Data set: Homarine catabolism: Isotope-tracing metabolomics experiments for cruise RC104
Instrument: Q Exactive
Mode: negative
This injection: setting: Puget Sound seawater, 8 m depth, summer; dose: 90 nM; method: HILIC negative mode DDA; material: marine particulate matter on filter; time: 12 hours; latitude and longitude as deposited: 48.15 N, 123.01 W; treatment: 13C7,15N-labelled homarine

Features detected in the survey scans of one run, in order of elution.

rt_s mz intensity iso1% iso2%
581 116.958 2.1e4 - -
581 75.993 1.7e4 - -
583 285.708 7.8e4 - -
583 287.705 5.3e4 - -
583 345.719 4.0e4 - -
583 61.017 4.0e4 - -
583 283.710 2.6e4 - -
583 140.964 2.5e4 - -
583 129.959 1.8e4 - -
584 301.769 3.1e4 - -
584 303.766 1.7e4 - -
585 120.056 1.0e5 - -
585 239.760 8.6e4 - -
585 122.035 8.4e4 - -
585 163.062 7.3e4 - -
585 68.013 7.1e4 - -
585 111.055 6.7e4 - -
585 99.019 6.1e4 - -
585 254.734 5.7e4 - -
585 95.024 5.3e4 - -
585 66.008 5.0e4 - -
585 65.997 4.9e4 - -
585 149.046 3.1e4 - -
585 233.808 3.0e4 - -
585 93.016 2.1e4 - -
585 243.810 1.7e4 - -
585 221.154 1.5e4 - -
587 243.755 8.8e4 - -
587 148.051 8.6e4 - -
587 107.043 8.4e4 - -
587 121.051 8.2e4 - -
587 134.035 7.7e4 - -
587 131.035 7.4e4 - -
587 150.066 7.2e4 - -
587 171.067 6.7e4 - -
587 165.894 6.6e4 - -
587 130.040 6.5e4 - -
587 124.050 6.4e4 - -
587 133.051 5.8e4 - -
587 110.035 5.8e4 - -
